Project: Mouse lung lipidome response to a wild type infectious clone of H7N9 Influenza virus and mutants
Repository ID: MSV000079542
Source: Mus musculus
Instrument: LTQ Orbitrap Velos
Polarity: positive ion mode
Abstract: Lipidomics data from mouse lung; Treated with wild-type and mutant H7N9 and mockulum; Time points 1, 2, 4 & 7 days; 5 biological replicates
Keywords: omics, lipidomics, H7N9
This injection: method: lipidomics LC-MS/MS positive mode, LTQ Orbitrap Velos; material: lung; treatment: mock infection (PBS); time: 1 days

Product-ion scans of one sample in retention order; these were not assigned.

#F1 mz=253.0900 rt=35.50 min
100.0971 [0.038];
113.0961 [0.028];
121.1139 [0.020];
129.0917 [0.022];
137.1260 [0.047];
139.9968 [0.026];
147.0486 [0.029];
151.1384 [0.066];
165.1738 [0.043];
169.0863 [0.094];
175.0811 [0.055];
177.1178 [0.022];
181.0266 [0.047];
193.0559 [0.183];
195.1035 [0.716];
197.1531 [0.148];
207.2622 [0.183];
207.9717 [0.027];
210.9998 [0.812];
217.2063 [0.247];
225.1087 [0.062];
235.2187 [1.000];
236.0565 [0.032]

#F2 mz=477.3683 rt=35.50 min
104.8880 [0.501];
109.1014 [1.000];
123.0791 [0.571];
123.1175 [0.961];
126.9284 [0.556];
156.9730 [0.592];
185.1577 [0.550];
218.9265 [0.526];
255.7628 [0.562];
316.1346 [0.539];
427.2224 [0.649];
477.3633 [0.875]

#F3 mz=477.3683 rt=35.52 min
127.0404 [0.053];
151.9551 [0.064];
165.1533 [0.043];
193.0782 [0.084];
207.8191 [0.040];
251.2139 [0.048];
263.2145 [0.055];
269.2703 [0.066];
285.2893 [0.061];
295.1994 [0.061];
315.2517 [0.052];
341.1424 [0.044];
351.2393 [0.042];
382.7700 [0.047];
387.4718 [0.056];
389.2417 [0.043];
391.4080 [0.053];
395.3923 [0.077];
396.8113 [0.043];
401.8672 [0.046];
403.2203 [0.150];
414.1668 [0.079];
417.2010 [0.094];
418.0357 [0.068];
419.2498 [0.206];
421.2802 [0.045];
429.1929 [0.041];
431.3394 [0.120];
432.3029 [0.671];
433.3810 [0.092];
435.1909 [0.077];
441.4248 [0.165];
442.4193 [0.056];
448.0287 [0.067];
459.4612 [1.000];
460.4011 [0.303]

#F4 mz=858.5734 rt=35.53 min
95.0857 [0.026];
110.0213 [0.050];
120.9660 [0.182];
184.0729 [0.225];
189.9869 [0.024];
207.9977 [1.000];
465.2331 [0.029];
487.2206 [0.069];
651.5308 [0.129];
673.5151 [0.402];
691.5179 [0.024];
771.4867 [0.691]

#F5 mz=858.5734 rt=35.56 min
207.9503 [0.083];
402.2165 [0.039];
651.6579 [0.149];
672.6901 [0.050];
673.5846 [1.000];
674.3513 [0.030];
691.6813 [0.022];
760.6340 [0.099];
770.6036 [0.043];
771.5782 [0.956];
772.4847 [0.023];
798.7428 [0.021];
799.8881 [0.026];
822.6409 [0.024];
840.6771 [0.104]

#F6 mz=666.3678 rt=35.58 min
215.1426 [0.030];
223.0514 [0.045];
271.2054 [0.069];
279.1139 [0.099];
335.1767 [0.109];
433.1531 [0.067];
453.1220 [0.092];
509.1841 [0.407];
565.2469 [0.113];
621.3092 [1.000]

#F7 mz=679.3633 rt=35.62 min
239.0260 [0.162];
309.1513 [0.147];
369.2033 [0.134];
389.3141 [0.274];
397.2744 [0.159];
399.1992 [0.151];
430.1809 [0.136];
475.2473 [0.211];
489.3562 [0.189];
494.4985 [0.336];
506.5392 [0.298];
521.5026 [0.168];
534.5394 [0.193];
538.8781 [0.253];
542.4893 [0.181];
546.9528 [0.173];
567.9424 [0.181];
577.1116 [0.156];
581.6357 [0.302];
603.5110 [0.267];
605.5192 [0.167];
606.3706 [0.140];
615.9484 [0.311];
616.9451 [0.225];
618.2705 [0.207];
619.4904 [0.224];
620.9503 [0.237];
621.6203 [0.266];
622.5535 [0.156];
623.5953 [0.220];
632.2079 [0.302];
633.7584 [0.279];
634.8343 [0.180];
660.7441 [0.523];
661.5228 [0.748];
662.5471 [1.000]

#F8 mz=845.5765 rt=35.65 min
163.1117 [0.459];
184.0729 [0.187];
185.0769 [0.023];
219.1739 [1.000];
256.2432 [0.021];
346.1772 [0.091];
364.1859 [0.212];
470.2257 [0.135];
662.4833 [0.045];
688.3553 [0.027]

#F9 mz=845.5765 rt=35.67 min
219.0842 [0.102];
470.2677 [0.107];
526.3049 [0.128];
576.2368 [0.050];
632.3190 [0.293];
660.6780 [0.159];
688.3596 [1.000];
744.3998 [0.074];
786.5569 [0.023];
827.5922 [0.041]

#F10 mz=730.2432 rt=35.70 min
184.0107 [0.052];
206.9940 [0.068];
222.9937 [0.136];
267.0143 [0.033];
280.9614 [0.132];
296.9871 [0.183];
315.1426 [0.025];
340.9324 [0.031];
355.0213 [0.325];
371.0833 [0.570];
429.0760 [1.000];
445.0527 [0.900];
446.0862 [0.026];
463.0804 [0.020];
503.1308 [0.023];
519.1408 [0.091];
545.3753 [0.035];
589.5068 [0.072];
651.1091 [0.055];
666.0728 [0.032];
667.1470 [0.391];
670.4999 [0.051];
712.5009 [0.028]

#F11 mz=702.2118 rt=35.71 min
184.2037 [0.064];
207.0785 [0.124];
223.1949 [0.174];
247.2527 [0.058];
281.0140 [0.189];
297.1342 [0.109];
315.1771 [0.057];
339.1914 [0.086];
355.1420 [0.199];
364.2176 [0.384];
371.1913 [0.474];
371.8338 [0.078];
390.3582 [0.063];
392.4141 [0.064];
417.4083 [0.061];
429.1378 [0.535];
445.1098 [0.921];
503.3409 [0.073];
517.4114 [0.105];
540.3777 [0.061];
561.3616 [0.073];
563.2578 [0.075];
603.8124 [0.079];
612.5333 [0.056];
615.3751 [0.180];
626.5220 [0.092];
628.4890 [0.062];
639.4481 [0.092];
657.5934 [0.204];
658.5700 [0.071];
659.1989 [0.068];
665.0389 [0.060];
667.0931 [1.000];
683.8815 [0.170];
684.6415 [0.378];
685.5891 [0.111]

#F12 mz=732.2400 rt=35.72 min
183.9825 [1.000];
207.0239 [0.038];
223.0651 [0.054];
224.0108 [0.045];
281.1190 [0.064];
282.9658 [0.026];
297.0425 [0.031];
298.0160 [0.047];
299.0759 [0.043];
355.1545 [0.064];
356.1358 [0.048];
357.1166 [0.074];
371.1327 [0.146];
372.0932 [0.112];
373.0491 [0.160];
429.0872 [0.161];
430.1711 [0.094];
431.1166 [0.282];
445.1223 [0.148];
446.1382 [0.152];
447.1507 [0.322];
547.5340 [0.030];
590.7329 [0.024];
591.6292 [0.061];
633.5847 [0.029];
669.0258 [0.209];
687.6234 [0.029];
714.6199 [0.076]

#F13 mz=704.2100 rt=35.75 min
183.9995 [1.000];
184.9618 [0.073];
281.2459 [0.093];
319.3781 [0.053];
334.1504 [0.064];
373.1298 [0.104];
380.3264 [0.063];
397.3218 [0.067];
429.0012 [0.080];
430.2011 [0.094];
431.0755 [0.089];
445.3263 [0.056];
446.1014 [0.065];
447.1062 [0.312];
467.3366 [0.051];
519.4149 [0.095];
521.0902 [0.071];
549.2188 [0.066];
561.5715 [0.077];
563.6125 [0.189];
571.4000 [0.064];
574.4614 [0.059];
593.8926 [0.054];
606.6072 [0.149];
617.4088 [0.098];
622.4332 [0.058];
638.8734 [0.112];
639.6375 [0.054];
641.5211 [0.186];
645.6132 [0.066];
646.3987 [0.047];
662.4806 [0.045];
669.1406 [0.524];
672.4807 [0.049];
685.6795 [0.220];
686.6179 [0.499]

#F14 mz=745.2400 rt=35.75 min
109.1257 [0.055];
142.9477 [0.064];
184.0730 [1.000];
185.0758 [0.135];
244.2936 [0.075];
249.1086 [0.073];
263.2496 [0.067];
269.7617 [0.057];
311.1322 [0.064];
321.1096 [0.067];
324.9847 [0.075];
427.2666 [0.059];
592.9916 [0.066]

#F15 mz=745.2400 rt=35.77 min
184.0764 [0.744];
195.0265 [0.074];
247.1761 [0.071];
291.2574 [0.085];
363.2067 [0.091];
461.2279 [0.105];
489.4702 [0.151];
490.1313 [0.094];
497.3619 [0.082];
560.5723 [0.154];
602.5789 [0.240];
603.8208 [0.079];
604.6580 [0.404];
613.5940 [0.137];
615.3713 [0.129];
621.5940 [0.146];
626.8228 [0.134];
647.5178 [0.324];
650.7858 [0.074];
658.0422 [0.073];
669.3925 [0.132];
671.3054 [0.084];
674.4498 [0.099];
678.2819 [0.079];
685.5831 [1.000];
686.5712 [0.662];
687.4185 [0.156];
700.7095 [0.138];
709.4240 [0.116];
712.4346 [0.083];
715.2872 [0.092];
726.7234 [0.420];
727.7045 [0.733];
728.7935 [0.191];
735.7500 [0.083];
737.0996 [0.081]

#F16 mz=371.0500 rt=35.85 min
111.0536 [0.030];
129.0264 [0.139];
146.9780 [0.136];
160.9883 [0.025];
194.9924 [0.247];
203.1772 [0.023];
237.1190 [0.023];
241.0456 [0.142];
259.1570 [0.429];
283.1640 [0.021];
287.1085 [0.030];
295.0383 [0.088];
311.0326 [0.122];
313.1065 [0.024];
314.2084 [0.055];
315.2308 [0.024];
325.3418 [0.050];
326.3234 [0.048];
327.3796 [0.022];
329.0144 [1.000];
329.8005 [0.031];
352.4080 [0.052];
353.1722 [0.232];
354.2144 [0.022];
355.1190 [0.376]

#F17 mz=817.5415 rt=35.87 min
183.9994 [0.128];
337.2886 [0.086];
338.3648 [0.049];
457.3217 [0.037];
463.3108 [0.041];
479.3646 [0.039];
481.3759 [0.105];
485.3668 [0.025];
505.3622 [0.136];
533.3789 [0.024];
576.4111 [0.039];
600.6713 [0.024];
630.6031 [0.053];
631.8234 [0.146];
632.6853 [1.000];
633.4390 [0.025];
645.6033 [0.036];
676.6825 [0.036];
687.7826 [0.039];
688.4398 [0.602];
689.2379 [0.022];
736.5881 [0.079];
743.3551 [0.040];
744.5046 [0.462];
754.5717 [0.060];
757.6667 [0.065];
760.5295 [0.020];
798.6796 [0.054];
799.6031 [0.376];
800.6219 [0.156]

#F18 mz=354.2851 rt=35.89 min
103.0676 [1.000];
175.0269 [0.725];
267.0111 [0.076];
309.1777 [0.046];
336.3409 [0.103];
337.2359 [0.352]

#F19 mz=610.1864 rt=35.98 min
149.0448 [0.159];
167.0555 [0.033];
221.0841 [0.286];
225.0424 [0.021];
239.0945 [0.122];
266.9989 [0.054];
281.0510 [0.158];
285.0096 [0.300];
299.0618 [0.190];
344.9759 [0.050];
355.0697 [1.000];
400.9847 [0.113];
415.0362 [0.098];
418.9947 [0.063]

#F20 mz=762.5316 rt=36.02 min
184.0094 [0.146];
184.9186 [0.027];
198.9685 [0.023];
481.3388 [0.035];
505.2176 [0.021];
506.3081 [0.021];
577.5531 [1.000];
578.3881 [0.029];
621.5685 [0.229];
717.5033 [0.022];
744.5590 [0.039]

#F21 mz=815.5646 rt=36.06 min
184.0214 [0.118];
337.3015 [0.043];
513.4276 [0.021];
629.5815 [0.052];
630.6519 [0.088];
631.6281 [1.000];
632.8363 [0.024];
675.6564 [0.030];
735.5802 [0.028];
780.6721 [0.021];
798.6429 [0.181];
799.5488 [0.041]

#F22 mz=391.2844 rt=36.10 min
113.0609 [0.369];
148.9856 [0.938];
166.9639 [0.234];
259.9609 [0.029];
261.1136 [0.216];
279.1573 [1.000];
373.3521 [0.077]

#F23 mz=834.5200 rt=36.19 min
207.8854 [0.099];
355.0579 [0.049];
356.0177 [0.034];
357.1335 [0.036];
627.6173 [0.108];
649.5238 [1.000];
650.6173 [0.054];
736.6503 [0.052];
746.7168 [0.029];
747.5674 [0.986];
748.5590 [0.125];
771.6056 [0.021];
774.7469 [0.030];
775.6771 [0.026];
816.6418 [0.066]

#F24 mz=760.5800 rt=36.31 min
184.0090 [1.000];
185.1404 [0.054];
186.1945 [0.027];
281.0656 [0.100];
282.0836 [0.060];
283.0378 [0.101];
341.1956 [0.031];
342.1364 [0.022];
343.0938 [0.025];
355.1844 [0.022];
397.4495 [0.021];
429.1649 [0.069];
430.1699 [0.037];
431.1858 [0.086];
432.2061 [0.020];
503.2858 [0.030];
504.2782 [0.132];
505.2386 [0.190];
506.2210 [0.030];
522.4152 [0.020];
575.5822 [0.385];
619.7609 [0.035];
637.6567 [0.023];
663.8547 [0.026];
697.6572 [0.031];
701.5110 [0.032];
704.5442 [0.029];
715.6926 [0.020];
742.6313 [0.076];
743.3539 [0.028]

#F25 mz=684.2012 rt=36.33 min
149.0447 [0.366];
167.0556 [0.068];
207.0340 [0.024];
221.0839 [0.327];
223.0635 [0.070];
225.0425 [0.318];
239.0949 [0.183];
266.9982 [0.041];
281.0509 [0.124];
285.0096 [0.254];
295.1067 [0.030];
299.0621 [0.140];
324.9839 [0.023];
341.0178 [0.648];
355.0696 [0.580];
359.0284 [1.000];
400.9834 [0.099];
415.0357 [0.025];
418.9951 [0.059];
429.0878 [0.284];
440.8717 [0.022];
474.9991 [0.060];
583.2454 [0.036]

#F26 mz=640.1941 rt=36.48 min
281.0178 [0.986];
283.3094 [0.080];
297.0515 [1.000];
299.0379 [0.226];
341.3636 [0.069];
355.1509 [0.458];
371.0576 [0.692];
371.8625 [0.120];
373.1045 [0.128];
431.2621 [0.085];
435.4895 [0.105];
455.3789 [0.510];
503.2201 [0.122];
529.1920 [0.070];
535.2487 [0.327];
537.4661 [0.122];
553.3572 [0.083];
558.2602 [0.096];
559.5722 [0.190];
563.4918 [0.098];
566.4716 [0.082];
576.5563 [0.203];
577.5167 [0.549];
579.7586 [0.124];
580.7937 [0.132];
581.7206 [0.138];
582.5010 [0.344];
583.3878 [0.820];
584.3150 [0.195];
594.6431 [0.420];
595.2513 [0.968];
603.5621 [0.071];
605.1582 [0.088];
621.6447 [0.406];
622.4598 [0.395];
623.4916 [0.341]

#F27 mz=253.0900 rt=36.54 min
59.0879 [0.435];
100.1024 [0.028];
121.1053 [0.029];
123.0647 [0.069];
123.9665 [0.024];
141.1406 [0.032];
143.0892 [0.028];
147.0528 [0.043];
165.0551 [0.059];
169.0358 [0.127];
175.0257 [0.022];
176.9794 [0.037];
183.2245 [0.034];
193.1136 [0.272];
195.0416 [0.744];
197.1440 [0.102];
210.9493 [1.000];
212.0267 [0.020];
217.2315 [0.168];
225.2502 [0.069];
235.1721 [0.894];
236.0619 [0.070]

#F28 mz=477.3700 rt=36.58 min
124.9890 [0.031];
157.0996 [0.027];
193.1001 [0.030];
195.0792 [0.068];
225.1018 [0.045];
255.1219 [0.034];
285.1462 [0.028];
290.7848 [0.050];
295.2201 [0.027];
301.0471 [0.030];
306.3767 [0.029];
314.3488 [0.029];
346.3631 [0.035];
373.2230 [0.033];
376.0594 [0.045];
390.3742 [0.027];
391.4076 [0.049];
396.3312 [0.031];
398.2780 [0.028];
401.0909 [0.054];
403.2816 [0.051];
405.3864 [0.046];
416.2497 [0.039];
417.2060 [0.151];
419.0861 [0.207];
420.1949 [0.031];
431.3799 [0.237];
432.4206 [1.000];
433.1454 [0.068];
435.4189 [0.033];
441.3247 [0.100];
445.4393 [0.117];
448.1335 [0.036];
449.4214 [0.031];
459.4279 [0.488];
460.3498 [0.254]

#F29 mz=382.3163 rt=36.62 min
103.0504 [1.000];
175.0733 [0.449];
175.7931 [0.022];
322.2364 [0.032];
337.1532 [0.222];
364.2350 [0.231];
365.3867 [0.096]

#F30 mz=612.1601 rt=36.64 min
148.1322 [0.027];
149.0448 [0.279];
151.0415 [0.042];
167.0545 [0.048];
221.0840 [0.367];
222.0844 [0.118];
223.0797 [0.120];
225.0425 [0.057];
239.0948 [0.178];
240.0961 [0.043];
266.9988 [0.042];
268.9983 [0.036];
281.0504 [0.141];
282.0524 [0.042];
283.0483 [0.134];
285.0088 [0.268];
286.0092 [0.128];
287.0064 [0.226];
299.0622 [0.220];
300.0618 [0.084];
301.0585 [0.149];
302.8903 [0.027];
313.9698 [0.030];
344.9762 [0.028];
346.9716 [0.062];
355.0694 [0.767];
356.0696 [0.386];
357.0670 [1.000];
400.9786 [0.071];
401.9900 [0.034];
402.9828 [0.099];
417.0363 [0.115];
419.9875 [0.035];
420.9933 [0.087];
491.0582 [0.038];
557.7333 [0.029]

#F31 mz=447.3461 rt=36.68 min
99.0829 [0.133];
141.0399 [0.677];
148.9689 [0.051];
289.0916 [1.000];
307.1646 [0.349];
341.0789 [0.026];
384.2598 [0.024];
387.2295 [0.041];
391.2502 [0.050];
402.3101 [0.055];
412.1717 [0.021];
429.3555 [0.161];
430.2363 [0.065];
431.0977 [0.445]

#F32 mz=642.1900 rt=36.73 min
281.1151 [0.204];
282.1470 [0.220];
282.9962 [0.429];
296.9760 [0.580];
298.0513 [0.129];
299.0717 [0.415];
355.2026 [0.138];
357.1660 [0.278];
371.0495 [0.165];
372.1162 [0.173];
373.0691 [0.498];
375.2805 [0.189];
385.3781 [0.109];
395.4269 [0.110];
397.4355 [0.138];
402.3152 [0.129];
505.0398 [0.125];
521.3344 [0.208];
536.9752 [0.218];
538.1586 [0.126];
543.5364 [0.136];
544.4512 [0.124];
560.5312 [0.226];
568.1821 [0.120];
578.5281 [0.184];
579.4504 [0.457];
581.5020 [0.161];
582.6056 [0.123];
584.2518 [0.338];
585.3483 [0.188];
596.3014 [0.154];
597.2531 [1.000];
607.4888 [0.148];
623.6478 [0.466];
624.5324 [0.696];
625.5727 [0.303]

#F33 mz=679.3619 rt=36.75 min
184.1240 [0.059];
235.0814 [0.063];
237.0988 [0.063];
255.1991 [0.061];
341.1212 [0.078];
380.2724 [0.084];
393.3777 [0.069];
441.1859 [0.065];
457.1497 [0.073];
461.3797 [0.069];
494.5002 [0.128];
505.4226 [0.077];
517.5707 [0.102];
536.5720 [0.076];
547.8210 [0.066];
549.4816 [0.060];
559.7145 [0.088];
573.1263 [0.067];
574.5869 [0.137];
575.2672 [0.340];
579.2859 [0.076];
594.0970 [0.090];
598.3871 [0.084];
603.4998 [0.247];
605.5505 [0.147];
606.3805 [0.072];
616.4208 [0.231];
619.5436 [0.143];
621.4922 [0.242];
622.2308 [0.130];
623.2899 [0.128];
633.4505 [0.068];
634.7291 [0.159];
643.5277 [0.228];
661.4332 [1.000];
662.5935 [0.366]

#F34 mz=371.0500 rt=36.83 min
129.0379 [0.093];
147.0595 [0.092];
194.9713 [0.174];
203.0477 [0.031];
241.0958 [0.126];
259.1763 [0.390];
286.9525 [0.026];
294.9556 [0.134];
310.9957 [0.086];
312.8828 [0.034];
314.9383 [0.027];
325.2590 [0.029];
326.2389 [0.039];
329.0079 [1.000];
352.2522 [0.021];
353.1657 [0.238];
354.1980 [0.028];
355.0318 [0.331]

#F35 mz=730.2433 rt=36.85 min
183.9899 [0.265];
185.0222 [0.036];
206.8973 [0.050];
223.0697 [0.117];
281.0701 [0.105];
297.0977 [0.126];
341.1514 [0.052];
355.0532 [0.369];
371.0545 [0.500];
392.3316 [0.081];
429.0303 [0.507];
445.0836 [1.000];
473.7686 [0.028];
503.4265 [0.026];
519.0919 [0.132];
542.3546 [0.030];
545.3650 [0.053];
565.2867 [0.026];
589.4617 [0.764];
630.4720 [0.032];
632.5817 [0.034];
643.4290 [0.061];
649.3815 [0.032];
651.0397 [0.083];
667.1650 [0.311];
667.9877 [0.063];
669.6995 [0.043];
670.5298 [0.121];
671.4808 [0.045];
685.4738 [0.106];
686.2913 [0.029];
687.5615 [0.055];
694.4863 [0.047];
711.5922 [0.044];
712.5833 [0.216];
713.6180 [0.042]

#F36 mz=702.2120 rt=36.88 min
184.1162 [0.131];
208.0098 [0.144];
223.0571 [0.190];
341.1879 [0.148];
364.2924 [0.360];
371.1906 [0.244];
380.2580 [0.279];
390.3314 [0.241];
392.3649 [0.138];
402.2206 [0.161];
414.9357 [0.137];
429.1590 [0.312];
435.1534 [0.137];
445.1908 [0.230];
472.3878 [0.144];
475.4148 [0.135];
503.3926 [0.179];
517.4373 [0.357];
518.4068 [0.147];
547.5762 [0.178];
603.3795 [0.220];
604.4013 [0.269];
613.9411 [0.126];
626.5195 [0.368];
641.5542 [0.134];
642.5102 [0.293];
643.6948 [0.127];
644.5562 [0.293];
649.2506 [0.241];
655.7425 [0.158];
657.5198 [0.264];
659.5530 [0.128];
667.2833 [0.192];
683.8313 [0.668];
684.6268 [1.000];
685.6124 [0.772]

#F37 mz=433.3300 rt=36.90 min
98.9843 [1.000];
149.0232 [0.211];
167.0343 [0.030];
208.9529 [0.235];
210.9500 [0.289];
212.9469 [0.036];
238.9997 [0.036];
244.9974 [0.028];
313.2747 [0.023];
320.9200 [0.060];
322.9165 [0.040];
377.0896 [0.024]

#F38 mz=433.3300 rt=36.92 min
85.1081 [0.283];
99.1215 [0.148];
127.0362 [0.678];
141.0349 [0.528];
148.9898 [0.132];
167.0083 [0.074];
209.0151 [0.065];
210.9073 [0.066];
238.9363 [0.078];
261.1413 [0.057];
269.0905 [0.069];
275.0324 [0.728];
279.1067 [0.051];
289.0393 [0.665];
290.0403 [0.045];
291.3497 [0.029];
293.1979 [0.871];
307.1380 [0.602];
309.1438 [0.032];
313.2423 [0.038];
315.3193 [0.032];
318.8947 [0.151];
320.8827 [1.000];
321.9155 [0.116];
322.8654 [0.627];
323.9218 [0.076];
335.2325 [0.055];
345.0787 [0.073];
352.2990 [0.026];
370.2174 [0.070];
375.1893 [0.041];
377.0951 [0.153];
387.6696 [0.030];
388.3408 [0.087];
415.2575 [0.225];
416.2998 [0.127]

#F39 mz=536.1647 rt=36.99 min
147.0655 [0.051];
149.0448 [0.566];
167.0553 [0.124];
221.0840 [0.136];
223.0633 [0.099];
225.0427 [0.038];
239.0949 [0.052];
281.0510 [0.842];
299.0616 [1.000];
326.9651 [0.073];
341.0175 [0.110];
344.9759 [0.226];
355.0693 [0.026];
359.0284 [0.157];
415.0363 [0.436];
424.2119 [0.041]

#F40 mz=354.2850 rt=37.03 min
103.0418 [1.000];
175.0547 [0.723];
266.9098 [0.093];
309.1549 [0.058];
336.0947 [0.085];
337.2108 [0.381]
